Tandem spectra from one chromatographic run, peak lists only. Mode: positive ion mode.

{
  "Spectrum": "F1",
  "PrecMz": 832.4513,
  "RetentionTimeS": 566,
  "mz": [158.962, 184.082, 200.955, 216.924, 218.918, 226.950, 227.977, 294.914, 311.189, 336.925, 352.904, 354.894, 362.916, 420.880, 560.507, 561.509, 589.553],
  "I": [37, 4, 10, 9, 7, 100, 3, 3, 3, 6, 3, 4, 4, 6, 13, 8, 3]
}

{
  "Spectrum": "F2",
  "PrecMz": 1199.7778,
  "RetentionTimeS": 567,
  "mz": [219.190, 226.945, 270.971, 358.997, 362.910, 367.058, 380.952, 430.918, 498.901, 569.327, 692.826, 725.558, 726.567, 828.772, 1197.536, 1197.750, 1197.810, 1199.784],
  "I": [1, 3, 2, 1, 1, 2, 1, 2, 1, 1, 1, 2, 1, 1, 1, 6, 3, 100]
}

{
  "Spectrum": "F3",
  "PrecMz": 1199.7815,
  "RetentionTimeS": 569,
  "mz": [186.083, 198.957, 216.854, 216.923, 226.912, 226.950, 299.060, 366.026, 560.483, 561.493, 636.764, 652.089, 675.348, 676.366, 725.533, 725.571, 730.337, 760.818, 1197.744, 1199.785],
  "I": [2, 2, 2, 2, 2, 6, 2, 2, 2, 3, 2, 2, 2, 2, 2, 2, 2, 2, 3, 100]
}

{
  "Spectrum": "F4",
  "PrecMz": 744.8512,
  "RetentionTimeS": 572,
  "mz": [134.020, 134.999, 158.960, 200.951, 216.919, 226.954, 270.938, 270.981, 271.974, 336.922, 352.900, 356.058, 388.853, 400.967, 404.913, 437.256, 472.914, 542.954, 679.510],
  "I": [6, 19, 7, 100, 6, 19, 9, 35, 6, 29, 8, 5, 5, 5, 9, 5, 6, 5, 5]
}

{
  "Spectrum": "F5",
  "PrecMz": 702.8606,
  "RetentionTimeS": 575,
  "mz": [158.965, 184.070, 185.076, 216.920, 226.951, 227.950, 294.938, 362.932, 645.377],
  "I": [21, 45, 4, 4, 100, 4, 4, 8, 3]
}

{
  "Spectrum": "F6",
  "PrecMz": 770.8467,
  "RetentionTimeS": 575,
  "mz": [135.001, 158.961, 200.945, 216.919, 226.949, 227.959, 270.973, 294.909, 362.920, 370.868, 430.895],
  "I": [3, 16, 8, 3, 100, 6, 4, 3, 17, 3, 5]
}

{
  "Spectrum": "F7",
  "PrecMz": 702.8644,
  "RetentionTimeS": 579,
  "mz": [158.961, 184.070, 185.072, 200.952, 226.950, 227.949, 294.939, 362.919, 430.917],
  "I": [17, 41, 3, 4, 100, 4, 6, 10, 6]
}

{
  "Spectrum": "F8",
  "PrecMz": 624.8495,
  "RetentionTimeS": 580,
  "mz": [135.000, 158.965, 200.952, 216.859, 216.916, 218.921, 226.950, 227.958, 290.924, 311.271, 311.299, 340.349, 352.883, 377.056, 393.966, 413.976, 455.955, 455.990, 475.978, 477.988, 539.967, 540.005, 558.021, 560.499, 622.029, 622.921, 622.979, 623.033],
  "I": [5, 22, 14, 5, 24, 5, 31, 4, 4, 7, 8, 12, 6, 5, 7, 4, 6, 6, 7, 5, 9, 13, 10, 5, 100, 6, 8, 26]
}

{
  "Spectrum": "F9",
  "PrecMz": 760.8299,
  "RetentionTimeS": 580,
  "mz": [135.000, 158.937, 158.963, 176.068, 184.069, 200.949, 216.882, 216.923, 218.916, 226.950, 244.980, 271.970, 284.899, 294.941, 335.017, 336.896, 336.927, 352.799, 352.896, 354.875, 354.901, 362.921, 383.156, 420.880, 422.872, 541.901],
  "I": [8, 4, 22, 6, 21, 16, 7, 40, 23, 100, 5, 5, 5, 7, 4, 4, 4, 4, 20, 7, 6, 10, 4, 14, 4, 4]
}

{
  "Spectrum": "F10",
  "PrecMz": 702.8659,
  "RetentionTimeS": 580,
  "mz": [134.998, 158.962, 184.073, 216.914, 226.952, 227.945, 294.939, 362.892, 362.924, 430.910],
  "I": [4, 28, 70, 3, 100, 4, 6, 4, 6, 5]
}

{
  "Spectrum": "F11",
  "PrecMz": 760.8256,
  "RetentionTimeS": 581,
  "mz": [140.964, 149.016, 158.942, 158.964, 184.073, 200.945, 216.919, 218.919, 226.949, 227.953, 242.930, 270.988, 286.962, 294.936, 336.926, 352.849, 352.905, 353.911, 362.867, 362.929, 419.265, 420.883, 446.908, 488.868, 560.261, 692.517],
  "I": [4, 4, 7, 10, 15, 20, 39, 14, 100, 10, 4, 8, 4, 8, 6, 7, 7, 5, 5, 5, 4, 10, 4, 4, 5, 4]
}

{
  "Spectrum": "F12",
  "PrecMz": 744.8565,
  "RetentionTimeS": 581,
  "mz": [134.014, 134.997, 158.961, 181.027, 200.898, 200.952, 202.993, 216.922, 218.924, 226.944, 268.943, 270.977, 298.021, 336.926, 337.930, 352.924, 362.934, 368.810, 369.240, 404.870, 404.912, 427.941, 544.254, 725.584, 741.538, 741.587],
  "I": [4, 11, 8, 5, 5, 100, 4, 10, 7, 25, 7, 43, 6, 37, 4, 4, 6, 4, 4, 5, 13, 4, 6, 5, 4, 4]
}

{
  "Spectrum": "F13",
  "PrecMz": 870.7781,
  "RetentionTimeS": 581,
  "mz": [135.002, 158.964, 200.950, 216.889, 218.921, 226.952, 227.960, 243.941, 256.965, 260.947, 270.977, 294.931, 336.922, 362.924, 388.050, 392.865, 396.916, 406.928, 430.900, 430.933, 462.889, 464.860, 464.899, 472.913, 474.944, 528.854, 530.858, 624.864],
  "I": [16, 23, 25, 6, 11, 100, 6, 6, 6, 10, 23, 6, 13, 23, 6, 8, 7, 10, 12, 10, 7, 10, 7, 6, 6, 7, 7, 6]
}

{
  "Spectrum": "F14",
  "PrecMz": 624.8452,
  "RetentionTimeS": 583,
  "mz": [158.963, 200.948, 216.921, 218.922, 226.948, 274.930, 284.901, 289.927, 309.960, 311.296, 331.953, 340.358, 351.964, 393.946, 413.980, 415.969, 455.988, 475.964, 477.966, 478.015, 539.940, 540.008, 541.002, 558.018, 621.895, 622.029, 622.910, 623.030],
  "I": [12, 12, 26, 6, 45, 4, 4, 4, 4, 14, 4, 9, 4, 5, 6, 4, 12, 6, 10, 4, 4, 29, 4, 5, 7, 100, 4, 26]
}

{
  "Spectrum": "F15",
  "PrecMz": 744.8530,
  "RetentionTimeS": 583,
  "mz": [134.995, 158.968, 200.949, 201.951, 202.949, 216.918, 218.908, 218.928, 226.896, 226.955, 268.949, 270.976, 271.983, 272.957, 289.897, 310.922, 326.921, 336.924, 337.930, 338.933, 352.892, 356.075, 404.910, 472.907, 742.523],
  "I": [10, 4, 100, 4, 3, 6, 3, 6, 3, 22, 5, 36, 3, 3, 3, 3, 3, 24, 4, 4, 3, 3, 5, 4, 4]
}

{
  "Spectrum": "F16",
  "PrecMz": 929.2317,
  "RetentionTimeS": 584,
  "mz": [135.003, 158.961, 200.948, 216.916, 226.952, 227.952, 248.847, 256.964, 270.970, 294.918, 328.916, 352.884, 355.062, 362.890, 371.083, 380.955, 420.885, 421.906, 422.881, 452.841, 460.867, 498.872, 644.784, 666.466, 667.483, 725.548, 726.585, 929.230],
  "I": [9, 9, 13, 7, 22, 3, 3, 4, 10, 4, 4, 8, 4, 4, 4, 6, 9, 4, 4, 3, 4, 3, 4, 6, 4, 7, 3, 100]
}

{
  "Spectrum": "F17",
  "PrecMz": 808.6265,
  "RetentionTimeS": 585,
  "mz": [134.011, 135.000, 146.983, 147.085, 163.152, 165.002, 200.945, 216.921, 226.948, 260.932, 269.987, 270.940, 270.969, 328.891, 336.910, 336.933, 362.926, 366.950, 471.155, 605.515, 605.561, 627.529, 628.523, 751.498, 752.504, 808.632],
  "I": [5, 6, 17, 4, 4, 4, 21, 7, 25, 4, 5, 4, 13, 5, 9, 11, 7, 4, 4, 5, 8, 10, 7, 10, 9, 100]
}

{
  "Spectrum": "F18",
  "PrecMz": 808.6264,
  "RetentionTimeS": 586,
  "mz": [135.013, 146.965, 146.983, 164.996, 200.948, 216.920, 226.946, 242.906, 270.975, 325.201, 336.927, 352.893, 404.914, 466.954, 605.515, 605.557, 606.559, 627.422, 627.498, 627.549, 628.560, 666.489, 751.487, 751.528, 752.529, 808.623],
  "I": [6, 12, 29, 8, 41, 22, 30, 5, 21, 6, 15, 5, 6, 5, 10, 6, 7, 5, 5, 6, 8, 5, 5, 6, 6, 100]
}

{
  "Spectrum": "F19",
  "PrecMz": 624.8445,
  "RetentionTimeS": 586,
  "mz": [135.002, 158.964, 200.918, 200.951, 216.924, 226.948, 286.040, 289.931, 311.291, 340.356, 352.887, 413.988, 475.992, 477.954, 477.986, 539.997, 553.384, 558.007, 621.899, 622.022, 622.906, 623.031],
  "I": [3, 12, 4, 3, 20, 36, 4, 5, 10, 3, 5, 3, 5, 5, 10, 10, 4, 4, 5, 100, 4, 13]
}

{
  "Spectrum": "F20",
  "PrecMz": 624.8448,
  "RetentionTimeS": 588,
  "mz": [158.963, 200.945, 216.922, 218.920, 219.003, 226.950, 284.003, 286.986, 287.953, 291.951, 331.960, 351.962, 354.947, 371.894, 373.969, 415.972, 475.999, 477.908, 477.975, 539.942, 540.006, 541.009, 558.008, 559.527, 621.922, 622.031, 622.923, 623.021],
  "I": [17, 4, 33, 4, 4, 51, 4, 5, 8, 4, 5, 4, 4, 4, 4, 4, 8, 4, 11, 6, 16, 5, 8, 4, 11, 100, 4, 17]
}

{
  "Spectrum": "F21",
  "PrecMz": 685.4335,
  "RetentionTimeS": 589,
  "mz": [685.432],
  "I": [100]
}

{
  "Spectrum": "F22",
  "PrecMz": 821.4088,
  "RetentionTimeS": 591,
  "mz": [135.000, 155.120, 156.062, 158.963, 175.959, 200.953, 216.922, 226.948, 243.936, 270.967, 282.280, 283.285, 300.091, 301.137, 336.912, 342.868, 362.930, 394.858, 420.890, 621.387, 685.276, 685.326, 685.432, 685.526, 686.352, 686.434, 687.440, 726.483],
  "I": [5, 7, 5, 13, 5, 11, 24, 46, 5, 10, 5, 5, 5, 5, 6, 5, 7, 5, 5, 5, 8, 10, 100, 5, 9, 64, 14, 7]
}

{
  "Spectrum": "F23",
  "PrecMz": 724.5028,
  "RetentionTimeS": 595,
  "mz": [226.951, 588.528, 589.533, 685.434, 686.437, 687.441],
  "I": [5, 15, 6, 100, 29, 4]
}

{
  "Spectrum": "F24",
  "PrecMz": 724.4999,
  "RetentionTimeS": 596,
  "mz": [226.947, 542.496, 588.535, 589.525, 666.482, 685.287, 685.431, 686.438, 687.435],
  "I": [4, 4, 15, 5, 4, 6, 100, 33, 6]
}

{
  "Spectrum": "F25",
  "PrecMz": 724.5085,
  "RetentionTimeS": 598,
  "mz": [200.953, 226.953, 270.977, 542.488, 588.523, 589.529, 685.270, 685.434, 686.331, 686.437, 687.431],
  "I": [3, 7, 3, 3, 12, 7, 3, 100, 5, 38, 5]
}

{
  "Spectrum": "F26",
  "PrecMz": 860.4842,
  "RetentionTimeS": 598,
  "mz": [134.993, 158.959, 198.129, 199.139, 200.943, 207.126, 216.920, 226.901, 226.949, 227.934, 270.962, 294.940, 315.006, 336.916, 352.886, 362.916, 420.886, 430.940, 488.865, 518.827, 518.990, 583.875, 588.520, 624.774, 624.858, 666.483, 725.523, 726.539],
  "I": [6, 12, 7, 5, 10, 5, 5, 7, 100, 9, 10, 21, 9, 8, 10, 15, 5, 7, 6, 5, 6, 5, 9, 5, 6, 5, 6, 7]
}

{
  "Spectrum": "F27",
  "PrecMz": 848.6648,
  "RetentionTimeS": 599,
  "mz": [108.963, 158.961, 200.949, 216.926, 218.923, 218.969, 226.887, 226.950, 238.945, 243.943, 270.985, 294.933, 336.924, 346.959, 362.931, 370.875, 370.924, 430.898, 440.923, 446.863, 498.908, 588.551, 589.555, 650.873, 848.665],
  "I": [3, 4, 14, 8, 4, 3, 3, 18, 3, 3, 3, 4, 6, 3, 7, 4, 3, 4, 3, 3, 3, 4, 3, 3, 100]
}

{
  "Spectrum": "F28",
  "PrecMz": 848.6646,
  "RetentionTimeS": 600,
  "mz": [134.982, 135.003, 158.958, 172.035, 200.919, 200.955, 216.920, 218.909, 226.861, 226.910, 226.950, 234.923, 243.897, 243.944, 247.003, 310.944, 336.936, 362.935, 394.883, 421.915, 438.835, 692.757, 723.489, 845.501, 848.660],
  "I": [3, 3, 5, 3, 3, 7, 6, 5, 4, 3, 19, 3, 3, 5, 3, 3, 6, 3, 3, 3, 3, 3, 3, 3, 100]
}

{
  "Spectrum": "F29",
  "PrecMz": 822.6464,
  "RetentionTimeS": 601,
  "mz": [158.943, 160.949, 200.947, 218.907, 218.925, 226.950, 252.273, 264.202, 264.267, 270.924, 270.981, 326.878, 336.899, 342.975, 352.901, 422.891, 422.939, 482.928, 485.329, 630.607, 646.600, 685.433, 686.447, 822.642],
  "I": [3, 4, 7, 3, 5, 17, 3, 3, 18, 3, 4, 3, 3, 3, 3, 3, 3, 3, 3, 3, 5, 8, 6, 100]
}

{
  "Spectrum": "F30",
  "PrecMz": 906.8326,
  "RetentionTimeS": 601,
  "mz": [135.001, 158.964, 161.017, 200.952, 216.921, 226.949, 227.953, 270.974, 294.935, 362.927, 363.921, 396.893, 430.883, 430.919, 431.918, 498.818, 498.886, 566.892, 840.648, 848.588, 848.667],
  "I": [3, 13, 3, 8, 4, 100, 5, 3, 10, 24, 7, 3, 9, 16, 5, 3, 6, 4, 5, 3, 5]
}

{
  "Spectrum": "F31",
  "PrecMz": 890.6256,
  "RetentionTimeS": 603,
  "mz": [158.964, 200.951, 216.907, 216.926, 226.952, 243.942, 270.981, 336.919, 362.925, 410.859, 412.851, 416.946, 430.865, 446.905, 572.842, 583.263, 686.440, 822.637, 823.634, 824.529, 824.652, 844.648, 887.638],
  "I": [12, 10, 6, 11, 32, 8, 6, 7, 6, 7, 6, 5, 6, 7, 4, 4, 4, 100, 50, 4, 31, 4, 4]
}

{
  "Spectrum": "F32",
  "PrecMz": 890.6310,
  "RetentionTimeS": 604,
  "mz": [135.000, 142.959, 158.966, 200.953, 216.925, 225.037, 226.947, 227.960, 244.976, 270.978, 294.935, 362.926, 410.129, 410.870, 466.272, 822.335, 822.431, 822.640, 822.939, 823.642, 824.500, 824.656, 825.487, 844.618],
  "I": [5, 3, 6, 4, 7, 3, 25, 4, 3, 4, 4, 6, 3, 4, 3, 5, 3, 100, 3, 50, 5, 18, 4, 4]
}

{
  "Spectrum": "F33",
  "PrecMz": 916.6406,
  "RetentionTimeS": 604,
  "mz": [200.951, 216.918, 217.916, 218.912, 226.951, 256.963, 269.997, 270.970, 294.915, 336.917, 362.922, 404.910, 420.881, 437.864, 437.998, 472.904, 561.440, 568.891, 725.546, 848.558, 848.656, 849.565, 849.671, 850.665, 871.647],
  "I": [15, 11, 5, 5, 57, 5, 5, 14, 7, 9, 7, 6, 7, 5, 6, 7, 5, 5, 6, 9, 100, 5, 37, 23, 6]
}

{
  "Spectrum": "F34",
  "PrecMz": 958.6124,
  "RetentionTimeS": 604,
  "mz": [158.960, 159.959, 216.908, 218.919, 226.900, 226.946, 243.942, 244.979, 294.930, 310.923, 312.941, 336.923, 352.900, 362.917, 412.871, 420.843, 430.849, 430.906, 474.934, 556.866, 822.362, 822.418, 822.641, 823.523, 823.643, 824.557, 824.661, 955.748],
  "I": [10, 5, 7, 7, 6, 41, 8, 7, 11, 7, 5, 6, 13, 8, 5, 8, 9, 8, 5, 7, 5, 6, 100, 8, 69, 6, 21, 6]
}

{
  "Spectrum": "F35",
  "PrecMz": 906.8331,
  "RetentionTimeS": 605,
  "mz": [146.981, 158.960, 175.949, 200.954, 216.935, 226.888, 226.949, 227.936, 227.962, 270.978, 294.938, 352.891, 362.873, 362.923, 363.927, 365.970, 380.943, 392.798, 392.882, 430.915, 432.922, 472.931, 498.914, 566.895, 634.850, 702.847, 779.636, 848.664],
  "I": [3, 9, 3, 4, 7, 4, 100, 3, 5, 8, 21, 3, 4, 37, 6, 3, 4, 3, 3, 33, 4, 3, 12, 10, 4, 3, 3, 4]
}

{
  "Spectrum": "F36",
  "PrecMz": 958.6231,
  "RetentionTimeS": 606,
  "mz": [158.961, 200.949, 226.950, 270.978, 288.997, 294.929, 294.959, 352.906, 404.879, 412.864, 420.855, 420.887, 422.870, 423.952, 430.885, 430.925, 478.183, 479.858, 498.914, 626.873, 685.448, 688.829, 725.505, 822.454, 822.645, 823.505, 823.646, 824.662],
  "I": [13, 19, 36, 16, 5, 13, 7, 10, 6, 5, 9, 6, 8, 5, 6, 6, 5, 5, 7, 6, 6, 7, 5, 11, 100, 5, 60, 23]
}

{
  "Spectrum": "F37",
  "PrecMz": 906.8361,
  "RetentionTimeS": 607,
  "mz": [135.002, 146.972, 158.964, 200.954, 216.928, 226.853, 226.886, 226.951, 227.957, 270.981, 294.924, 336.916, 362.860, 362.920, 369.879, 380.965, 430.834, 430.872, 430.922, 431.918, 498.910, 499.915, 566.856, 566.896, 583.003, 840.658],
  "I": [5, 4, 9, 7, 9, 4, 3, 100, 4, 7, 10, 4, 6, 26, 5, 4, 4, 9, 28, 4, 7, 3, 5, 4, 3, 4]
}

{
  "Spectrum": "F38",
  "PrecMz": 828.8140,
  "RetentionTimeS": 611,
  "mz": [134.995, 158.960, 200.943, 216.919, 218.883, 218.920, 226.913, 226.948, 264.267, 270.970, 282.262, 282.284, 286.953, 298.028, 336.922, 348.979, 352.891, 354.901, 362.921, 420.890, 421.883, 430.919, 526.234, 526.263, 824.649, 826.477],
  "I": [7, 13, 20, 42, 7, 11, 10, 100, 24, 5, 9, 8, 10, 5, 7, 6, 19, 8, 8, 13, 7, 7, 5, 7, 10, 7]
}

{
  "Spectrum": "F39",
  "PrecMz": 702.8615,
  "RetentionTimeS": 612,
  "mz": [158.961, 184.071, 226.947, 294.938, 362.922, 430.901],
  "I": [24, 30, 100, 4, 6, 3]
}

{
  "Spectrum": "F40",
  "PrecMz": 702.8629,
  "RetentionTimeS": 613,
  "mz": [158.961, 184.071, 185.074, 226.949, 294.932, 362.920, 430.920],
  "I": [25, 26, 4, 100, 5, 8, 3]
}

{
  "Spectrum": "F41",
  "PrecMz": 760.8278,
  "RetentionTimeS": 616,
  "mz": [134.995, 158.965, 162.055, 184.016, 184.069, 200.950, 216.920, 218.895, 218.916, 226.904, 226.949, 270.955, 280.941, 282.005, 284.991, 285.931, 288.990, 294.924, 352.895, 354.894, 420.877, 422.863, 465.198, 758.484],
  "I": [4, 24, 4, 4, 14, 19, 45, 8, 10, 7, 100, 10, 4, 4, 6, 5, 7, 5, 10, 6, 5, 5, 4, 4]
}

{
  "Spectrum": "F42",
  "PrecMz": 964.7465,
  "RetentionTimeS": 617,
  "mz": [135.003, 162.034, 200.943, 216.916, 226.948, 252.877, 270.909, 270.978, 298.021, 336.926, 352.889, 354.887, 362.921, 380.966, 420.882, 421.892, 422.877, 430.874, 430.918, 446.891, 474.931, 488.863, 498.900, 609.930, 624.816, 830.462, 830.503, 962.734],
  "I": [7, 6, 7, 13, 100, 6, 6, 8, 6, 6, 10, 7, 13, 6, 23, 9, 14, 8, 18, 7, 8, 9, 9, 6, 8, 6, 20, 6]
}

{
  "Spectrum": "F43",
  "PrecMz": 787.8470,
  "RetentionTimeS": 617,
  "mz": [134.992, 158.963, 174.942, 175.955, 176.038, 184.074, 200.949, 216.926, 226.951, 227.959, 242.931, 243.920, 243.978, 244.974, 264.261, 265.263, 270.962, 297.037, 336.861, 380.945, 448.922, 516.887],
  "I": [7, 10, 6, 5, 5, 100, 14, 5, 60, 5, 6, 11, 6, 11, 11, 12, 7, 5, 4, 13, 6, 6]
}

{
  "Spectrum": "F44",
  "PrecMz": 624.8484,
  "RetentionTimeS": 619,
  "mz": [134.991, 151.002, 158.933, 158.963, 166.985, 200.927, 200.947, 216.899, 216.923, 218.914, 226.949, 243.942, 248.978, 289.950, 311.303, 336.917, 351.959, 393.967, 455.994, 457.983, 475.998, 477.988, 540.010, 541.001, 557.987, 558.038, 622.032, 623.028],
  "I": [8, 4, 5, 22, 4, 7, 8, 9, 34, 6, 44, 5, 3, 6, 6, 5, 4, 8, 5, 4, 4, 11, 20, 4, 4, 6, 100, 16]
}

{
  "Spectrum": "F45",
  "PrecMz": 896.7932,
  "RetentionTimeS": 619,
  "mz": [134.018, 135.001, 158.947, 158.964, 200.942, 216.922, 218.896, 226.950, 270.974, 270.997, 284.908, 286.915, 294.929, 326.005, 352.895, 354.907, 362.899, 362.931, 420.885, 422.885, 430.887, 472.889, 489.857, 526.245, 556.853, 624.854, 830.490, 831.502],
  "I": [9, 12, 12, 8, 12, 15, 9, 100, 9, 8, 7, 9, 11, 6, 24, 6, 7, 22, 28, 8, 8, 8, 7, 7, 9, 6, 12, 8]
}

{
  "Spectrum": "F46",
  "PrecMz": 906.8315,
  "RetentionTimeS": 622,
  "mz": [134.998, 158.961, 216.912, 226.948, 227.959, 270.969, 293.009, 294.909, 294.939, 295.913, 362.922, 430.911, 431.929, 498.886, 498.912, 566.889, 702.800, 836.548, 836.627, 836.673, 837.606, 837.678, 838.659, 839.667],
  "I": [5, 12, 7, 100, 3, 3, 3, 4, 12, 5, 49, 33, 4, 8, 8, 10, 3, 6, 15, 21, 5, 21, 6, 4]
}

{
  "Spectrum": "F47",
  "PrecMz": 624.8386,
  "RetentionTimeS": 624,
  "mz": [135.005, 150.939, 158.961, 200.955, 216.920, 218.924, 226.874, 226.948, 270.972, 294.923, 311.285, 349.912, 351.954, 371.955, 391.966, 393.958, 415.959, 455.953, 455.987, 477.986, 478.980, 540.007, 541.005, 558.013, 622.025, 622.964, 623.022, 623.049],
  "I": [7, 5, 17, 7, 30, 4, 4, 36, 5, 4, 8, 4, 8, 5, 4, 6, 7, 6, 5, 10, 4, 18, 5, 6, 100, 8, 21, 25]
}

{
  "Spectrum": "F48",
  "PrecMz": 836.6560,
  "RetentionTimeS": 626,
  "mz": [158.961, 226.950, 270.987, 294.930, 362.926, 363.929, 430.915, 498.895, 836.661],
  "I": [9, 75, 3, 6, 18, 2, 13, 3, 100]
}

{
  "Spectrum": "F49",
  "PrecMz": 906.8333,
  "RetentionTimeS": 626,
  "mz": [158.959, 226.915, 226.950, 270.969, 294.905, 294.937, 362.869, 362.929, 430.841, 430.912, 498.897, 702.849, 836.496, 836.581, 836.663, 837.655, 838.673],
  "I": [16, 15, 100, 3, 6, 14, 4, 30, 4, 30, 9, 4, 4, 16, 52, 32, 15]
}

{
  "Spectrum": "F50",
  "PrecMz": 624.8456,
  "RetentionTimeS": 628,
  "mz": [135.001, 158.962, 200.954, 216.920, 217.931, 218.912, 226.950, 264.270, 270.979, 298.016, 311.278, 331.952, 340.358, 352.034, 352.937, 393.971, 413.956, 455.975, 475.982, 477.961, 477.996, 540.008, 540.991, 558.005, 621.963, 622.030, 622.941, 623.038],
  "I": [4, 11, 13, 21, 5, 7, 27, 10, 8, 3, 4, 4, 3, 4, 6, 6, 3, 5, 8, 10, 5, 22, 7, 4, 18, 100, 6, 16]
}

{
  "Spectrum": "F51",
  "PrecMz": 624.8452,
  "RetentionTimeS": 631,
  "mz": [134.998, 156.982, 158.963, 200.946, 216.896, 216.924, 218.907, 226.949, 264.259, 267.933, 269.926, 270.972, 280.997, 331.969, 340.339, 354.902, 393.970, 395.948, 475.995, 477.924, 477.978, 540.008, 540.997, 557.998, 601.994, 622.026, 622.950, 623.031],
  "I": [8, 4, 18, 5, 8, 28, 8, 31, 7, 5, 4, 4, 4, 4, 5, 4, 6, 4, 8, 4, 6, 27, 8, 5, 4, 100, 5, 25]
}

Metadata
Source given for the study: animalia
Instrument: maXis
Preparation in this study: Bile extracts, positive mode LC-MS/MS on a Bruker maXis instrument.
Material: bile
Method: positive mode LC-MS/MS, maXis
Project: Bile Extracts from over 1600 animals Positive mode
